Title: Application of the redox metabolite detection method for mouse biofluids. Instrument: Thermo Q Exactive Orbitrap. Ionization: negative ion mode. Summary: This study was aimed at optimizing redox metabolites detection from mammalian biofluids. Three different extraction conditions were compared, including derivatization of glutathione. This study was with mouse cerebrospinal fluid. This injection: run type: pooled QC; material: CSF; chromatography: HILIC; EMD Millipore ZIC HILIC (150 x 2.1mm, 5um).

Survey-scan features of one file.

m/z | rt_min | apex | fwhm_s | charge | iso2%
825.073 | 19.80 | 5.9e4 | 15 | - | -
860.730 | 19.80 | 5.8e4 | 17 | - | -
188.933 | 19.80 | 4.5e4 | 8 | - | -
180.960 | 19.80 | 3.7e4 | 27 | - | -
197.988 | 19.83 | 2.4e5 | 75 | - | -
105.020 | 19.83 | 9.7e4 | 11 | - | -
666.289 | 19.83 | 7.3e4 | 15 | - | -
878.222 | 19.83 | 5.7e4 | 33 | 2 | -
803.082 | 19.83 | 4.5e4 | 20 | - | -
76.971 | 19.85 | 1.2e5 | 41 | - | -
560.325 | 19.85 | 5.9e4 | 3 | - | -
219.971 | 19.85 | 4.8e4 | 5 | - | -
228.943 | 19.88 | 1.0e5 | 5 | - | -
94.993 | 19.93 | 2.4e5 | 6 | - | -
121.030 | 19.93 | 2.4e5 | 12 | - | -
89.025 | 19.93 | 2.3e5 | 12 | - | -
87.045 | 19.93 | 1.5e5 | 21 | - | -
80.012 | 19.93 | 1.2e5 | 9 | - | -
439.865 | 19.93 | 4.6e4 | 12 | - | -
788.741 | 19.96 | 3.9e4 | 9 | - | -
746.751 | 20.01 | 4.8e4 | 14 | - | -
143.108 | 20.03 | 5.0e5 | 12 | - | -
115.077 | 20.03 | 3.0e5 | 17 | - | -
165.020 | 20.03 | 1.6e5 | 33 | - | -
799.732 | 20.03 | 4.9e4 | 11 | - | -
726.754 | 20.03 | 4.8e4 | 11 | - | -
852.720 | 20.03 | 4.4e4 | 17 | - | -
120.973 | 20.06 | 1.2e5 | 38 | - | -
620.788 | 20.06 | 6.9e4 | 6 | - | -
779.737 | 20.06 | 6.3e4 | 11 | - | -
693.768 | 20.06 | 6.2e4 | 9 | 1 | -
640.784 | 20.06 | 5.4e4 | 12 | - | -
417.857 | 20.06 | 4.9e4 | 7 | - | -
523.821 | 20.06 | 4.4e4 | 7 | - | -
567.805 | 20.06 | 4.3e4 | 6 | - | -
673.772 | 20.08 | 4.7e4 | 11 | - | -
94.993 | 20.08 | 3.0e5 | 12 | - | -
832.719 | 20.08 | 5.7e4 | 9 | - | -
364.875 | 20.08 | 4.7e4 | 15 | - | -
946.674 | 20.08 | 4.6e4 | 12 | - | -
394.968 | 20.11 | 5.9e5 | 3 | 1 | 9
135.030 | 20.11 | 2.5e5 | 18 | - | -
153.998 | 20.11 | 1.5e5 | 42 | - | -
408.857 | 20.11 | 1.4e5 | 12 | 1 | -
840.709 | 20.11 | 7.8e4 | 12 | - | -
306.987 | 20.11 | 5.7e4 | 3 | - | -
397.861 | 20.11 | 4.3e4 | 17 | - | -
355.874 | 20.13 | 8.6e4 | 12 | 1 | -
121.030 | 20.13 | 2.4e5 | 8 | - | -
117.020 | 20.13 | 1.4e5 | 54 | - | -
628.776 | 20.13 | 1.2e5 | 11 | - | -
734.741 | 20.13 | 7.9e4 | 11 | - | -
375.871 | 20.13 | 7.4e4 | 12 | - | -
405.849 | 20.13 | 4.1e4 | 8 | - | -
416.844 | 20.16 | 2.6e5 | 12 | - | -
116.960 | 20.16 | 2.6e5 | 9 | - | -
89.025 | 20.16 | 2.2e5 | 15 | - | -
456.837 | 20.16 | 1.6e5 | 12 | - | -
147.031 | 20.16 | 8.9e4 | 42 | - | -
562.803 | 20.16 | 7.7e4 | 12 | - | -
344.879 | 20.16 | 4.1e4 | 21 | - | -
522.808 | 20.18 | 8.7e4 | 13 | - | -
135.972 | 20.18 | 1.7e5 | 27 | - | -
644.749 | 20.18 | 4.5e4 | 10 | - | -
350.872 | 20.20 | 1.9e5 | 17 | 1 | -
140.979 | 20.21 | 4.3e5 | 12 | - | -
94.994 | 20.21 | 3.2e5 | 9 | - | -
310.880 | 20.21 | 2.0e5 | 20 | 1 | -
578.776 | 20.23 | 4.6e4 | 9 | - | -
165.042 | 20.23 | 1.9e5 | 12 | - | -
115.041 | 20.23 | 1.1e5 | 8 | - | -
111.010 | 20.23 | 7.3e4 | 33 | - | -
472.811 | 20.23 | 6.0e4 | 14 | - | -
538.783 | 20.25 | 4.3e4 | 15 | - | -
116.960 | 20.26 | 4.0e5 | 6 | - | -
115.077 | 20.26 | 2.9e5 | 8 | - | -
90.972 | 20.26 | 1.1e5 | 8 | - | -
424.831 | 20.26 | 3.8e4 | 10 | - | -
157.124 | 20.28 | 4.5e5 | 8 | - | -
204.914 | 20.28 | 3.5e5 | 14 | - | -
244.908 | 20.28 | 3.0e5 | 24 | - | -
87.046 | 20.28 | 1.1e5 | 8 | - | -
72.970 | 20.28 | 1.1e5 | 12 | - | -
432.819 | 20.28 | 1.0e5 | 19 | - | -
138.943 | 20.31 | 1.4e5 | 23 | - | -
175.026 | 20.33 | 6.0e5 | 27 | 1 | -
265.150 | 20.33 | 4.0e4 | 24 | - | -
116.961 | 20.36 | 4.9e5 | 6 | - | -
185.114 | 20.36 | 9.1e4 | 9 | - | -
156.953 | 20.36 | 6.8e4 | 21 | - | -
166.055 | 20.36 | 5.3e4 | 33 | - | -
145.016 | 20.36 | 4.4e4 | 12 | - | -
222.926 | 20.36 | 3.9e4 | 20 | - | -
115.078 | 20.38 | 2.6e5 | 11 | - | -
135.972 | 20.38 | 2.1e5 | 11 | - | -
89.025 | 20.38 | 2.1e5 | 6 | - | -
165.021 | 20.38 | 1.5e5 | 9 | - | -
72.970 | 20.38 | 1.3e5 | 6 | - | -
172.960 | 20.38 | 1.1e5 | 9 | - | -
87.046 | 20.38 | 1.1e5 | 6 | - | -
